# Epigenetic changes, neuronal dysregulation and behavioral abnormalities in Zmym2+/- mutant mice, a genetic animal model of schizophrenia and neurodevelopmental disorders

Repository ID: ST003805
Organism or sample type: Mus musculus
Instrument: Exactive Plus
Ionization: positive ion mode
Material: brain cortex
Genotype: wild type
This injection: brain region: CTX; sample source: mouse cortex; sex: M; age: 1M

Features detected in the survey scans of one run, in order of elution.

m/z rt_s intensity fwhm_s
302.269 251 4.5e5 4
392.314 251 1.5e5 6
355.109 251 1.0e5 3
445.340 251 1.0e5 3
390.298 251 4.4e5 4
372.347 251 1.3e5 3
368.316 252 5.2e5 4
350.305 252 1.9e5 5
321.149 252 1.1e5 3
343.131 252 7.9e4 3
273.185 252 3.6e5 3
316.194 252 2.0e5 2
280.264 252 1.3e5 6
314.305 253 1.6e5 4
360.274 253 2.0e5 3
320.256 253 1.2e5 7
308.280 253 8.9e4 4
358.331 253 8.6e4 5
467.385 253 7.6e4 3
404.301 254 3.8e5 3
448.327 254 3.1e5 3
371.241 254 1.6e5 3
492.353 254 1.4e5 3
425.374 254 7.4e4 3
298.274 254 9.9e4 5
366.285 254 7.3e4 3
416.337 254 8.9e4 5
318.300 255 1.1e5 3
267.196 255 5.0e5 7
286.209 255 3.6e5 6
469.437 255 1.3e5 6
349.201 255 7.2e4 6
307.188 255 3.4e5 6
302.233 255 1.0e5 7
295.188 255 1.0e5 3
273.206 256 7.0e5 3
275.222 256 2.3e5 3
284.295 256 1.3e5 5
457.304 256 1.1e5 3
329.170 256 9.8e4 6
257.211 256 4.5e5 3
311.258 256 1.7e5 4
268.199 256 8.7e4 6
340.216 256 7.1e4 3
275.237 256 3.8e5 3
510.287 256 1.5e5 3
322.272 257 7.8e5 3
252.160 257 1.3e5 3
310.238 257 6.6e5 3
485.290 257 6.2e5 3
543.344 257 2.0e5 3
516.333 257 1.5e5 3
255.279 257 4.6e5 3
279.280 257 1.1e5 3
515.442 257 1.9e5 4
513.463 257 1.2e5 4
377.267 257 8.7e4 6
293.175 258 3.5e5 3
367.246 258 1.6e5 3
315.157 258 1.5e5 3
394.293 258 8.4e4 4
398.327 258 1.9e5 6
403.209 258 1.7e5 6
247.227 258 2.8e5 3
291.253 259 2.9e5 3
308.279 259 1.8e5 3
388.282 259 1.7e5 4
352.306 259 9.2e4 2
524.552 259 7.7e4 17
408.311 259 7.2e5 3
366.300 259 3.1e5 5
255.232 259 2.3e5 7
237.221 259 1.4e5 5
396.332 259 1.1e5 3
329.211 259 1.0e5 4
361.237 259 8.6e4 5
312.254 259 1.2e5 3
484.384 259 8.7e4 3
495.427 260 1.7e5 3
315.175 260 1.2e5 2
572.437 260 7.1e4 4
440.359 260 1.1e5 3
528.411 260 1.1e5 3
602.333 260 9.1e4 2
354.337 261 2.5e5 11
301.216 261 1.4e5 3
467.385 261 1.1e5 3
358.294 261 1.0e5 3
258.243 261 9.2e4 3
616.463 261 8.4e4 3
355.284 261 5.7e5 6
393.308 261 4.6e5 3
316.285 261 1.9e5 5
401.230 261 1.3e5 7
268.264 261 1.1e5 3
400.167 261 1.0e5 3
239.237 261 8.2e4 4
343.340 261 7.2e4 3
341.269 261 2.1e5 5
427.303 261 1.1e5 3
336.311 261 8.2e4 2
267.232 261 1.4e5 5
391.325 261 8.1e4 6
299.258 262 3.8e5 3
342.336 262 3.3e5 3
443.205 262 7.4e4 2
432.368 262 7.1e4 4
318.264 262 3.4e5 3
309.204 262 2.0e5 3
307.224 262 1.4e5 4
363.252 262 1.2e5 6
416.267 262 9.8e4 3
287.222 262 5.9e5 3
604.385 262 4.8e5 3
373.295 262 1.8e5 6
323.258 262 1.6e5 5
235.205 262 1.2e5 5
528.390 262 7.9e4 25
481.400 262 1.4e5 4
356.289 262 1.4e5 6
420.308 263 1.5e5 3
337.273 263 1.5e5 11
279.231 263 1.1e5 7
380.337 263 7.6e4 3
332.331 263 7.2e4 9
396.280 263 3.2e5 6
352.321 263 2.6e5 6
335.165 263 2.5e5 3
390.321 263 2.4e5 6
442.353 263 2.0e5 21
404.337 263 1.8e5 6
460.294 263 1.7e5 3
262.216 263 1.4e5 4
498.379 263 9.6e4 24
455.384 263 8.6e4 3
357.147 263 1.8e5 3
356.278 263 1.1e5 7
520.421 263 8.2e4 4
330.210 264 6.9e5 3
425.215 264 6.4e5 3
476.395 264 1.2e5 4
434.275 264 1.9e5 3
329.160 264 1.8e5 3
461.285 264 7.2e4 2
444.332 264 2.2e5 7
502.374 264 2.0e5 5
488.358 264 1.9e5 7
504.320 264 1.7e5 2
424.364 264 1.3e5 3
620.437 264 1.2e5 6
664.463 264 8.7e4 5
546.400 264 2.7e5 4
532.385 264 1.9e5 6
468.309 264 1.8e5 3
678.479 264 1.2e5 3
336.326 264 7.3e4 3
590.427 265 2.5e5 3
400.306 265 1.8e5 7
576.411 265 1.7e5 6
634.453 265 1.6e5 4
297.082 265 2.7e5 3
303.232 265 1.2e5 4
548.346 265 8.1e4 4
408.274 265 7.9e4 5
326.378 266 1.6e5 3
394.259 266 1.5e5 7
363.220 266 1.4e5 3
468.390 266 1.4e5 3
377.232 266 1.2e5 11
558.306 266 1.1e5 7
399.214 266 1.0e5 6
314.269 266 9.8e4 3
424.342 266 9.2e4 3
469.437 266 9.0e4 3
512.416 266 8.5e4 3
329.269 266 9.5e4 5
529.458 266 6.4e5 4
324.289 267 3.0e5 7
537.424 267 8.8e4 3
419.364 267 7.6e4 3
311.220 267 7.0e4 5
451.390 267 3.1e5 3
396.242 267 2.2e5 3
242.284 268 1.1e5 3
514.280 268 4.1e5 3
448.342 268 3.3e5 3
325.274 268 2.0e5 6
402.358 269 2.8e5 3
300.225 269 1.2e5 8
269.295 269 8.8e4 3
281.211 269 1.2e5 9
383.141 269 9.8e4 3
299.222 269 6.5e5 9
381.300 269 1.5e5 6
321.204 269 1.3e5 8
357.300 269 1.3e5 4
392.313 270 5.3e5 7
412.342 270 8.5e4 10
399.311 270 1.2e5 6
297.082 270 5.9e5 3
223.064 270 3.4e5 3
285.242 270 3.2e5 7
420.154 270 1.8e5 3
298.081 270 1.2e5 3
411.094 270 9.0e4 3
389.112 270 6.0e5 3
371.101 270 2.7e5 3
361.274 270 1.2e5 4
281.051 270 9.9e4 3
342.300 271 3.0e5 3
621.303 271 1.0e5 3
307.190 271 1.9e5 7
307.263 271 7.3e4 6
294.240 272 2.2e5 5
570.283 272 7.9e5 3
261.243 272 1.3e5 3
322.295 272 1.2e5 3
371.280 272 7.4e4 5
272.258 273 5.6e5 5
305.269 273 1.4e5 3
410.347 273 8.5e4 3
498.400 273 8.4e4 3
370.332 273 4.6e5 7
454.374 273 1.0e5 3
410.324 273 1.0e5 3
367.284 273 9.9e4 5
366.321 273 7.6e4 3
473.288 273 7.7e4 9
448.363 274 4.8e5 3
494.324 274 3.8e5 5
341.269 274 1.3e5 6
536.416 274 8.5e4 3
509.417 274 7.0e4 3
312.326 274 7.5e5 5
404.337 274 5.7e5 3
355.284 274 2.7e5 5
492.390 274 2.5e5 3
484.270 274 1.1e5 3
470.254 274 5.5e5 3
475.209 274 2.9e5 3
254.248 274 7.4e4 3
321.240 275 3.9e5 4
281.247 275 3.7e5 5
398.363 275 1.8e5 6
502.347 275 1.7e5 4
300.261 275 1.3e5 5
253.252 275 1.3e5 5
263.237 275 1.1e5 6
480.335 275 3.5e5 4
436.309 276 6.7e5 4
299.258 276 5.9e5 5
314.277 276 3.4e5 5
354.337 276 3.2e5 4
358.332 276 1.7e5 3
942.637 276 1.0e5 3
340.285 276 5.3e5 3
330.300 276 3.6e5 6
480.837 276 2.4e5 3
392.288 276 2.3e5 112
524.361 276 1.8e5 3
337.274 276 1.6e5 5
502.850 276 1.4e5 3
426.370 276 8.7e4 3
399.358 276 7.3e4 4
390.298 276 5.3e5 3
854.583 276 4.9e5 3
228.232 276 4.8e5 6
898.610 276 2.5e5 3
282.251 276 8.4e4 5
368.316 276 7.5e5 3
227.128 276 7.3e5 3
375.251 276 3.4e5 3
377.267 276 7.8e4 6
411.322 277 2.4e5 4
439.341 277 1.2e5 4
319.263 277 9.4e4 3
384.311 277 6.6e5 3
353.268 277 5.8e5 3
271.154 277 3.0e5 3
392.784 277 1.4e5 3
486.351 277 1.0e5 3
405.782 277 7.3e4 5
344.225 277 6.1e5 3
428.337 277 5.1e5 4
472.363 277 5.0e5 3
456.368 277 2.4e5 33
507.329 277 2.1e5 3
349.181 277 1.8e5 3
529.373 277 1.3e5 3
371.162 277 1.3e5 3
419.277 277 3.8e5 4
463.303 277 2.4e5 3
399.217 277 9.3e4 3
551.355 277 7.4e4 5
377.236 278 3.6e5 3
516.390 278 1.7e5 3
593.435 278 1.6e5 3
455.349 278 1.3e5 3
343.212 278 8.9e4 2
485.347 278 2.6e5 3
300.326 278 7.2e5 7
326.305 278 1.5e5 5
520.340 278 1.8e5 3
405.264 278 1.6e5 5
288.922 278 1.1e5 85
512.395 278 1.0e5 33
385.295 278 9.3e4 8
482.324 278 7.6e4 3
422.290 279 1.6e5 6
476.358 279 1.3e5 3
388.306 279 1.2e5 4
313.238 279 1.2e5 12
342.337 279 1.1e5 4
452.334 279 1.3e5 5
415.213 280 2.3e5 3
432.332 280 1.5e5 3
334.311 280 9.0e4 5
394.214 280 1.9e5 3
363.172 280 1.3e5 3
507.272 280 1.2e5 4
564.240 280 7.1e4 3
516.332 280 7.0e4 3
410.257 280 2.3e5 3
385.154 280 1.4e5 3
485.290 280 1.5e5 3
590.322 280 1.3e5 3
421.225 280 1.1e5 3
270.279 280 8.8e4 4
424.273 280 7.9e4 3
548.275 281 2.7e5 3
336.326 281 2.3e5 5
566.322 281 2.0e5 3
311.294 281 1.8e5 4
398.326 281 1.8e5 9
570.257 281 1.1e5 3
458.394 281 1.1e5 5
343.285 281 1.8e5 3
329.269 281 1.5e5 5
431.385 281 1.3e5 5
332.279 281 1.3e5 3
524.275 281 1.2e5 3
337.235 281 1.1e5 4
315.253 281 1.1e5 4
320.243 281 1.0e5 3
437.374 281 1.7e5 7
339.289 281 1.6e5 6
361.273 282 7.0e4 5
269.247 282 2.1e5 7
457.400 282 1.3e5 3
331.261 282 1.1e5 3
273.258 282 1.8e5 3
309.241 282 8.5e4 6
350.304 282 2.2e5 4
310.310 282 1.8e5 3
440.373 282 1.3e5 14
328.321 283 5.4e5 3
314.269 283 1.4e5 3
413.326 283 1.4e5 16
283.311 284 2.3e5 3
387.206 284 1.5e5 3
267.268 284 8.7e4 6
243.232 284 8.4e4 3
410.213 284 7.9e4 4
307.261 284 7.7e4 7
341.209 284 5.0e5 4
455.193 284 7.0e4 3
229.216 284 2.1e5 3
465.405 284 1.0e5 4
393.253 285 7.1e4 3
520.340 285 4.5e5 3
379.238 285 3.3e5 3
384.193 285 7.7e4 3
250.086 286 1.2e5 3
395.277 286 9.8e4 3
283.263 286 3.3e5 6
384.260 286 1.4e5 7
384.347 286 8.4e4 10
370.368 286 8.2e4 6
764.515 286 7.8e4 4
436.342 287 2.0e5 3
265.253 287 1.3e5 5
323.256 287 1.2e5 6
720.489 287 1.0e5 3
557.489 287 1.7e5 3
253.214 287 1.0e5 3
518.322 287 2.6e5 3
676.463 287 1.5e5 3
736.520 287 1.0e5 5
688.521 287 1.7e5 3
402.394 288 3.1e5 3
644.495 288 2.7e5 4
584.395 288 1.6e5 3
340.284 288 1.5e5 7
402.322 288 1.3e5 6
558.380 288 1.2e5 3
467.279 288 9.5e4 3
423.308 288 8.4e4 4
530.348 288 8.0e4 3
349.274 288 8.0e4 4
306.300 288 7.5e4 5
